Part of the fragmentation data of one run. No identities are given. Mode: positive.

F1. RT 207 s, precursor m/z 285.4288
-----
m/z 99.079; abundance 59.0
m/z 103.080; abundance 100.0
m/z 105.049; abundance 100.0
m/z 115.079; abundance 70.5
m/z 125.094; abundance 68.9
m/z 135.117; abundance 90.1
m/z 139.007; abundance 55.7
m/z 142.017; abundance 77.1
m/z 142.130; abundance 67.2
m/z 146.994; abundance 77.1
m/z 163.971; abundance 65.6
m/z 164.925; abundance 68.9
m/z 173.151; abundance 65.6
m/z 176.094; abundance 68.9
m/z 193.991; abundance 67.2
m/z 196.172; abundance 73.8
m/z 197.079; abundance 70.5
m/z 219.977; abundance 86.9
m/z 221.150; abundance 80.4
m/z 237.001; abundance 68.9
m/z 243.064; abundance 65.6
m/z 283.151; abundance 73.8
-----

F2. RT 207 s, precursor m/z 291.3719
-----
m/z 79.955; abundance 32.8
m/z 140.107; abundance 33.6
m/z 144.941; abundance 51.7
m/z 156.952; abundance 24.1
m/z 158.113; abundance 29.3
m/z 160.134; abundance 100.0
m/z 161.054; abundance 20.7
m/z 192.958; abundance 12.9
m/z 209.943; abundance 33.6
m/z 229.028; abundance 24.1
m/z 273.212; abundance 44.8
m/z 289.123; abundance 37.1
-----

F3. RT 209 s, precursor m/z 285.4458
-----
m/z 99.125; abundance 70.4
m/z 141.960; abundance 46.5
m/z 149.013; abundance 69.0
m/z 163.108; abundance 56.3
m/z 195.123; abundance 56.3
m/z 197.898; abundance 56.3
m/z 212.000; abundance 45.1
m/z 220.963; abundance 61.9
m/z 223.051; abundance 36.6
m/z 226.224; abundance 69.0
m/z 244.985; abundance 66.2
m/z 245.026; abundance 32.4
m/z 261.239; abundance 60.6
m/z 261.979; abundance 59.2
m/z 265.151; abundance 100.0
m/z 267.223; abundance 54.9
m/z 270.014; abundance 38.0
m/z 283.171; abundance 50.7
m/z 283.265; abundance 67.6
-----

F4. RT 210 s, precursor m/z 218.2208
-----
m/z 92.977; abundance 100.0
m/z 131.002; abundance 83.3
m/z 157.104; abundance 42.6
m/z 162.925; abundance 90.8
m/z 164.907; abundance 35.2
m/z 166.891; abundance 44.4
m/z 167.102; abundance 24.1
m/z 174.991; abundance 59.2
m/z 189.237; abundance 66.7
m/z 202.977; abundance 63.0
m/z 216.166; abundance 72.2
-----

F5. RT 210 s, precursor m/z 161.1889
-----
m/z 97.971; abundance 88.5
m/z 120.973; abundance 69.2
m/z 131.056; abundance 96.2
m/z 132.063; abundance 69.2
m/z 138.990; abundance 100.0
m/z 141.960; abundance 84.6
m/z 143.956; abundance 65.4
m/z 158.967; abundance 73.1
-----

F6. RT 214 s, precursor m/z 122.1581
-----
m/z 107.069; abundance 79.0
m/z 107.125; abundance 17.5
m/z 110.986; abundance 100.0
-----

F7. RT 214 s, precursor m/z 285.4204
-----
m/z 94.043; abundance 62.7
m/z 95.086; abundance 20.4
m/z 97.075; abundance 86.4
m/z 121.100; abundance 79.7
m/z 135.084; abundance 100.0
m/z 140.878; abundance 35.6
m/z 184.169; abundance 69.5
m/z 191.182; abundance 78.0
m/z 193.996; abundance 20.4
m/z 215.053; abundance 79.7
m/z 221.044; abundance 79.7
m/z 230.231; abundance 72.9
m/z 236.854; abundance 25.4
m/z 246.855; abundance 74.6
m/z 265.249; abundance 67.8
m/z 283.315; abundance 17.0
-----

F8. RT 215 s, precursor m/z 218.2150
-----
m/z 76.086; abundance 90.2
m/z 105.039; abundance 100.0
m/z 156.952; abundance 100.0
m/z 159.068; abundance 86.3
m/z 176.018; abundance 90.2
m/z 176.057; abundance 47.1
-----

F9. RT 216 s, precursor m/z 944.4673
-----
m/z 284.962; abundance 45.5
m/z 395.196; abundance 67.3
m/z 446.983; abundance 50.9
m/z 456.869; abundance 60.0
m/z 464.068; abundance 76.4
m/z 478.878; abundance 40.0
m/z 519.935; abundance 41.8
m/z 521.770; abundance 83.6
m/z 539.004; abundance 56.4
m/z 546.751; abundance 96.4
m/z 549.383; abundance 61.9
m/z 570.172; abundance 74.5
m/z 806.731; abundance 67.3
m/z 823.798; abundance 58.2
m/z 844.891; abundance 80.0
m/z 850.145; abundance 60.0
m/z 851.050; abundance 69.1
m/z 872.670; abundance 100.0
m/z 878.758; abundance 45.5
m/z 899.685; abundance 56.4
m/z 930.679; abundance 40.0
m/z 937.076; abundance 40.0
-----

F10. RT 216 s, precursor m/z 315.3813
-----
m/z 96.088; abundance 86.0
m/z 107.049; abundance 79.1
m/z 135.003; abundance 93.0
m/z 139.000; abundance 95.4
m/z 149.071; abundance 79.1
m/z 153.126; abundance 100.0
m/z 202.020; abundance 95.4
m/z 218.989; abundance 97.6
m/z 280.229; abundance 44.2
m/z 313.756; abundance 30.2
-----

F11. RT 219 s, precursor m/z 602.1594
-----
m/z 328.045; abundance 65.9
m/z 345.868; abundance 65.9
m/z 364.082; abundance 50.0
m/z 481.874; abundance 95.5
m/z 484.161; abundance 29.5
m/z 497.718; abundance 38.6
m/z 507.860; abundance 81.8
m/z 510.901; abundance 86.4
m/z 516.149; abundance 50.0
m/z 531.743; abundance 100.0
m/z 540.992; abundance 68.2
m/z 541.951; abundance 77.2
m/z 548.451; abundance 84.1
m/z 599.382; abundance 65.9
-----

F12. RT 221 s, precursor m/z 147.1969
-----
m/z 79.010; abundance 29.9
m/z 87.009; abundance 70.1
m/z 90.080; abundance 75.3
m/z 103.953; abundance 55.8
m/z 104.007; abundance 46.7
m/z 105.055; abundance 55.8
m/z 105.954; abundance 85.7
m/z 106.020; abundance 58.4
m/z 111.101; abundance 84.4
m/z 112.988; abundance 50.6
m/z 120.110; abundance 66.2
m/z 128.975; abundance 63.6
m/z 129.110; abundance 100.0
m/z 130.004; abundance 27.3
m/z 130.029; abundance 44.2
m/z 131.002; abundance 97.4
m/z 132.072; abundance 74.0
m/z 132.997; abundance 71.4
m/z 133.958; abundance 81.8
m/z 138.113; abundance 70.1
m/z 144.989; abundance 55.8
m/z 145.058; abundance 37.7
-----

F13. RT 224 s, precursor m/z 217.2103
-----
m/z 87.108; abundance 74.6
m/z 95.899; abundance 69.8
m/z 97.009; abundance 47.6
m/z 105.034; abundance 80.9
m/z 118.979; abundance 58.7
m/z 140.963; abundance 57.1
m/z 171.969; abundance 7.9
m/z 173.026; abundance 31.7
m/z 174.991; abundance 88.9
m/z 175.010; abundance 69.8
m/z 175.988; abundance 49.2
m/z 177.000; abundance 68.2
m/z 180.967; abundance 100.0
m/z 184.018; abundance 77.7
m/z 194.942; abundance 76.2
m/z 215.079; abundance 38.1
-----

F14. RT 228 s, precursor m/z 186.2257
-----
m/z 95.086; abundance 37.4
m/z 127.094; abundance 35.8
m/z 141.955; abundance 39.8
m/z 143.994; abundance 26.8
m/z 145.104; abundance 100.0
m/z 145.958; abundance 26.8
m/z 146.103; abundance 35.8
m/z 152.116; abundance 41.5
m/z 155.974; abundance 16.3
m/z 156.914; abundance 36.6
m/z 163.114; abundance 66.7
m/z 164.118; abundance 38.2
-----

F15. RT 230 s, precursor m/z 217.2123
-----
m/z 104.008; abundance 100.0
m/z 114.893; abundance 77.4
m/z 131.985; abundance 15.1
m/z 135.921; abundance 75.5
m/z 173.008; abundance 98.1
m/z 174.997; abundance 69.8
m/z 182.123; abundance 64.1
m/z 207.126; abundance 60.4
m/z 215.175; abundance 73.6
-----

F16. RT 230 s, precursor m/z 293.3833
-----
m/z 160.129; abundance 100.0
m/z 161.129; abundance 54.6
m/z 188.961; abundance 39.0
m/z 202.029; abundance 27.3
m/z 220.154; abundance 67.5
m/z 229.070; abundance 71.4
m/z 251.100; abundance 36.4
m/z 253.011; abundance 57.2
m/z 258.091; abundance 27.3
m/z 264.854; abundance 41.6
m/z 273.215; abundance 59.8
m/z 291.193; abundance 50.7
-----

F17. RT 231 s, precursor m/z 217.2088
-----
m/z 132.988; abundance 75.0
m/z 133.979; abundance 61.5
m/z 154.991; abundance 55.8
m/z 165.007; abundance 78.8
m/z 166.129; abundance 21.2
m/z 174.988; abundance 75.0
m/z 177.007; abundance 76.9
m/z 180.999; abundance 84.6
m/z 193.000; abundance 100.0
m/z 194.071; abundance 84.6
m/z 215.114; abundance 57.7
m/z 215.146; abundance 63.5
-----

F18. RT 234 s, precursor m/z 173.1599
-----
m/z 109.099; abundance 73.6
m/z 111.132; abundance 34.0
m/z 116.956; abundance 52.8
m/z 132.003; abundance 73.6
m/z 152.984; abundance 56.6
m/z 155.100; abundance 77.3
m/z 171.094; abundance 100.0
-----

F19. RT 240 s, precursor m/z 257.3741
-----
m/z 147.115; abundance 82.7
m/z 156.986; abundance 100.0
m/z 166.973; abundance 53.8
m/z 177.968; abundance 65.4
m/z 188.996; abundance 84.6
m/z 194.987; abundance 82.7
m/z 200.119; abundance 78.9
m/z 200.195; abundance 63.5
m/z 210.943; abundance 73.1
m/z 221.038; abundance 82.7
m/z 240.194; abundance 61.6
m/z 242.029; abundance 69.2
m/z 255.113; abundance 98.0
-----

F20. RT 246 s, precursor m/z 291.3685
-----
m/z 102.947; abundance 42.0
m/z 122.156; abundance 35.2
m/z 127.893; abundance 43.2
m/z 142.121; abundance 36.4
m/z 160.135; abundance 100.0
m/z 186.931; abundance 46.6
m/z 193.085; abundance 14.8
m/z 211.102; abundance 23.9
m/z 214.907; abundance 43.2
m/z 221.982; abundance 45.5
m/z 247.067; abundance 31.8
m/z 273.004; abundance 52.3
m/z 273.212; abundance 42.0
m/z 273.241; abundance 40.9
m/z 274.219; abundance 44.3
m/z 289.122; abundance 47.7
m/z 289.210; abundance 36.4
-----

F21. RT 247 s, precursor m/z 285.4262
-----
m/z 107.967; abundance 76.4
m/z 117.090; abundance 98.2
m/z 134.999; abundance 61.8
m/z 144.111; abundance 80.0
m/z 172.139; abundance 65.4
m/z 173.073; abundance 87.2
m/z 175.036; abundance 67.3
m/z 181.157; abundance 74.5
m/z 185.148; abundance 98.2
m/z 193.996; abundance 60.0
m/z 195.120; abundance 100.0
m/z 199.092; abundance 65.4
m/z 227.201; abundance 67.3
m/z 242.984; abundance 83.6
m/z 243.238; abundance 65.4
m/z 244.226; abundance 76.4
m/z 244.988; abundance 96.3
m/z 247.242; abundance 69.1
m/z 260.982; abundance 58.2
m/z 263.001; abundance 65.4
m/z 268.936; abundance 61.8
m/z 283.144; abundance 60.0
-----

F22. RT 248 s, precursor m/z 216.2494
-----
m/z 83.937; abundance 9.4
m/z 106.038; abundance 100.0
m/z 141.167; abundance 58.5
m/z 142.133; abundance 64.1
m/z 173.990; abundance 52.8
m/z 177.014; abundance 67.9
m/z 178.021; abundance 62.3
m/z 187.154; abundance 30.2
m/z 204.110; abundance 81.1
m/z 214.166; abundance 84.9
-----

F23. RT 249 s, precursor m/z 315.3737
-----
m/z 108.960; abundance 82.8
m/z 153.052; abundance 29.7
m/z 156.135; abundance 50.0
m/z 182.066; abundance 82.8
m/z 191.907; abundance 61.0
m/z 236.943; abundance 53.1
m/z 239.957; abundance 100.0
m/z 253.039; abundance 56.2
m/z 260.914; abundance 7.8
m/z 282.087; abundance 64.1
m/z 295.121; abundance 64.1
m/z 298.161; abundance 70.3
m/z 298.243; abundance 45.3
m/z 313.157; abundance 71.9
m/z 313.227; abundance 70.3
-----

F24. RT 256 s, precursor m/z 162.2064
-----
m/z 76.056; abundance 10.6
m/z 111.105; abundance 48.9
m/z 121.971; abundance 72.3
m/z 126.988; abundance 95.8
m/z 133.078; abundance 70.2
m/z 145.035; abundance 100.0
m/z 146.084; abundance 91.5
-----

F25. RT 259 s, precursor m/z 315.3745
-----
m/z 134.999; abundance 100.0
m/z 141.067; abundance 63.1
m/z 174.003; abundance 70.1
m/z 181.058; abundance 10.5
m/z 222.041; abundance 47.3
m/z 223.039; abundance 100.0
m/z 231.958; abundance 80.7
m/z 258.119; abundance 82.4
m/z 261.168; abundance 57.9
m/z 282.953; abundance 68.4
m/z 295.196; abundance 77.2
m/z 310.805; abundance 40.3
-----

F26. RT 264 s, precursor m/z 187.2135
-----
m/z 111.862; abundance 40.3
m/z 127.096; abundance 82.3
m/z 131.928; abundance 32.3
m/z 131.965; abundance 85.5
m/z 141.056; abundance 46.8
m/z 141.089; abundance 21.0
m/z 142.017; abundance 59.7
m/z 144.016; abundance 66.1
m/z 144.991; abundance 77.4
m/z 145.108; abundance 77.4
m/z 145.931; abundance 100.0
m/z 147.980; abundance 66.1
m/z 153.055; abundance 50.0
m/z 155.036; abundance 67.7
m/z 159.849; abundance 74.2
m/z 166.953; abundance 61.3
m/z 167.017; abundance 25.8
m/z 169.954; abundance 62.9
m/z 170.008; abundance 75.8
m/z 170.109; abundance 46.8
m/z 171.097; abundance 61.3
m/z 185.072; abundance 59.7
-----

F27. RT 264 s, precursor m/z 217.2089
-----
m/z 133.981; abundance 74.6
m/z 140.989; abundance 71.2
m/z 154.989; abundance 100.0
m/z 161.029; abundance 45.8
m/z 162.096; abundance 62.7
m/z 176.956; abundance 42.4
m/z 194.124; abundance 66.1
m/z 195.023; abundance 57.7
m/z 195.056; abundance 66.1
m/z 199.888; abundance 72.9
m/z 199.944; abundance 64.4
m/z 203.034; abundance 84.7
m/z 215.086; abundance 78.0
m/z 215.134; abundance 61.0
m/z 215.158; abundance 39.0
-----

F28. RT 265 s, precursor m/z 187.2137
-----
m/z 96.960; abundance 52.0
m/z 113.963; abundance 22.4
m/z 113.989; abundance 38.8
m/z 128.987; abundance 100.0
m/z 129.163; abundance 18.4
m/z 145.096; abundance 87.7
m/z 145.931; abundance 48.0
m/z 146.100; abundance 44.9
m/z 163.112; abundance 58.1
m/z 164.017; abundance 40.8
m/z 167.158; abundance 31.6
m/z 168.974; abundance 35.7
m/z 170.011; abundance 36.7
m/z 170.977; abundance 32.6
m/z 180.977; abundance 42.9
m/z 185.088; abundance 42.9
m/z 185.107; abundance 24.5
-----

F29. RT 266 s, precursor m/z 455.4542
-----
m/z 157.945; abundance 8.8
m/z 167.102; abundance 56.1
m/z 237.077; abundance 43.9
m/z 254.138; abundance 47.4
m/z 293.953; abundance 78.9
m/z 319.957; abundance 70.2
m/z 321.129; abundance 63.1
m/z 329.957; abundance 26.3
m/z 333.949; abundance 68.4
m/z 348.983; abundance 68.4
m/z 349.087; abundance 17.5
m/z 367.069; abundance 100.0
m/z 370.439; abundance 77.2
m/z 371.194; abundance 31.6
m/z 394.137; abundance 22.8
m/z 407.052; abundance 50.9
-----

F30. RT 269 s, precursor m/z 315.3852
-----
m/z 112.990; abundance 57.1
m/z 230.083; abundance 67.3
m/z 238.879; abundance 46.9
m/z 239.966; abundance 100.0
m/z 295.066; abundance 89.7
m/z 310.760; abundance 77.5
-----

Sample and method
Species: Homo sapiens
MS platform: maXis
Run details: extract: ethanol-water (1:1); material: skin swab; clinical group: healthy; method: electrospray ionization (positive), C18 reverse phase, maXis Impact
Project: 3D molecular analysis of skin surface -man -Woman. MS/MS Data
